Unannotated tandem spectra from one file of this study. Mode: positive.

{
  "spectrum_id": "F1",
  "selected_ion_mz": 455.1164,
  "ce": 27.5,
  "peak_mz": [235.1823, 263.0617, 435.2050, 455.1163],
  "i": [0.70, 2.40, 0.70, 100.00]
}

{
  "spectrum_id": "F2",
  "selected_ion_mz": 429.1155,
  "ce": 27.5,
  "peak_mz": [66.0917, 81.9599, 85.0290, 104.1075, 106.0657, 138.1628, 161.0300, 267.0828, 382.8926],
  "i": [71.42, 71.42, 100.00, 77.52, 79.58, 67.31, 91.84, 71.42, 85.68]
}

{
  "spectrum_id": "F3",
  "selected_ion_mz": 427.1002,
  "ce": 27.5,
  "peak_mz": [67.0549, 85.0290, 98.9760, 107.0496, 128.9863, 151.0395, 184.9776, 202.1738, 219.0179, 237.0290, 247.1693, 264.0520, 325.0235, 427.1014],
  "i": [9.10, 10.40, 13.10, 21.90, 23.40, 11.10, 8.90, 10.70, 16.80, 26.71, 10.70, 10.50, 21.50, 100.00]
}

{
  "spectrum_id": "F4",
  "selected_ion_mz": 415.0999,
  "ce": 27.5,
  "peak_mz": [78.8749, 97.0816, 123.0838, 247.9498, 415.0999],
  "i": [5.20, 5.00, 4.30, 4.60, 100.00]
}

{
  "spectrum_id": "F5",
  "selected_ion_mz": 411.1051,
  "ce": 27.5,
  "peak_mz": [55.7779, 60.7131, 70.0658, 71.5001, 71.5036, 96.2241, 215.1396, 237.0292],
  "i": [53.42, 60.40, 100.00, 74.02, 46.09, 63.72, 68.70, 56.59]
}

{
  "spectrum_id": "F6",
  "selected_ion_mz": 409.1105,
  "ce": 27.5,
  "peak_mz": [85.0289, 101.0089, 119.0193, 130.0499, 131.0188, 133.0346, 143.0190, 155.0187, 161.0289, 173.0302, 245.0520, 280.0811, 289.0398, 409.1107],
  "i": [2.30, 2.30, 2.90, 3.20, 2.60, 2.80, 2.20, 2.20, 2.90, 3.20, 2.30, 2.80, 3.10, 100.00]
}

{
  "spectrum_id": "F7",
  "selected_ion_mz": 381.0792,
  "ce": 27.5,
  "peak_mz": [110.8531, 111.1082, 201.0155, 206.2031, 381.0791],
  "i": [2.70, 3.10, 3.50, 3.20, 100.00]
}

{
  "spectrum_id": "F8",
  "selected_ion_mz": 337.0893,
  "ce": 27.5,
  "peak_mz": [119.0187, 133.0344, 145.0339, 170.0924, 293.8414, 337.0875],
  "i": [1.90, 2.60, 2.20, 1.80, 1.70, 100.00]
}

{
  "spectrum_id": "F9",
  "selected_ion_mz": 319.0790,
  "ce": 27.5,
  "peak_mz": [56.9656, 85.0288, 101.0083, 119.0191, 131.0187, 143.0186, 149.0125, 156.0359, 161.0290, 173.0290, 212.0503, 221.0497, 259.0663, 301.0899],
  "i": [59.55, 66.08, 28.69, 100.00, 42.17, 30.44, 30.44, 55.20, 60.88, 51.30, 34.79, 66.51, 76.54, 38.69]
}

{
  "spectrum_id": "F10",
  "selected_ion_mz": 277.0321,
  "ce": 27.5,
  "peak_mz": [101.0087, 119.0190, 121.0165, 131.0190, 133.0351, 145.0341, 151.0456, 161.0300, 173.0293, 175.0458, 187.0454, 189.0438, 245.0502, 277.0309],
  "i": [46.11, 100.00, 29.16, 25.08, 60.68, 30.53, 29.49, 77.98, 44.41, 28.48, 31.54, 28.48, 38.66, 39.67]
}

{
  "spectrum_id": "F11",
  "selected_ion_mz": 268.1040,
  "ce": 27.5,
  "peak_mz": [136.0617, 268.1021],
  "i": [100.00, 4.30]
}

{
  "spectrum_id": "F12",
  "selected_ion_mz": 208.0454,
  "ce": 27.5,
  "peak_mz": [56.9656, 116.9864, 119.0193, 131.0190, 134.9964, 137.0297, 157.0347, 162.0310, 167.0185, 185.0296, 185.0651, 203.0401, 203.0752, 208.0455],
  "i": [5.70, 3.70, 6.90, 3.90, 4.50, 6.10, 8.80, 4.00, 5.40, 100.00, 4.30, 41.99, 5.40, 33.01]
}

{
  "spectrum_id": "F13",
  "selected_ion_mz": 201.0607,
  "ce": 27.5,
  "peak_mz": [101.0088, 119.0192, 120.0202, 121.0167, 131.0191, 133.0347, 137.0296, 142.0352, 144.9982, 151.0452, 161.0294, 169.0159, 178.0257, 187.0093],
  "i": [18.60, 100.00, 6.90, 6.40, 6.20, 23.21, 35.69, 5.90, 8.30, 9.40, 8.20, 7.30, 6.80, 11.80]
}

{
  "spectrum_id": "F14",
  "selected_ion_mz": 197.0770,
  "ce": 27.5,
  "peak_mz": [56.0504, 101.0088, 113.0825, 119.0192, 132.0507, 137.0296, 147.0378, 150.0612, 150.9687, 173.0414, 173.9850, 174.0613, 192.0716, 197.0774],
  "i": [5.70, 6.00, 6.30, 37.89, 33.50, 19.60, 9.00, 29.71, 11.10, 5.50, 8.60, 100.00, 36.60, 8.30]
}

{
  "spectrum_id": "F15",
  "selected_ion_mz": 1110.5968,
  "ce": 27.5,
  "peak_mz": [86.0970, 98.9846, 104.1073, 125.0000, 184.0733, 650.4387, 916.5175, 948.5443, 1110.5967],
  "i": [28.81, 5.20, 2.30, 20.80, 100.00, 9.50, 4.30, 2.70, 6.00]
}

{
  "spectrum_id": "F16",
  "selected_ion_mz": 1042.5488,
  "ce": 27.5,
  "peak_mz": [86.0970, 98.9846, 104.1074, 124.9999, 184.0733, 1042.5497],
  "i": [30.91, 5.00, 4.90, 21.90, 100.00, 18.51]
}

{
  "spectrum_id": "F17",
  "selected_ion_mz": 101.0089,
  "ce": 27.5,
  "peak_mz": [55.0551, 56.0504, 56.9657, 57.0457, 58.9616, 59.0612, 60.0453, 60.9586, 74.0609, 77.0080, 83.0152, 83.0611, 84.0451, 101.0088],
  "i": [8.11, 43.04, 35.35, 5.20, 8.11, 100.00, 26.83, 21.00, 7.48, 5.40, 7.48, 14.55, 14.76, 41.99]
}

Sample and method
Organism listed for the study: Lonicera japonica
Acquired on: Q Exactive
Title: Reference metabolome of Lonicera japonica, several tissues, redundant spectra removed
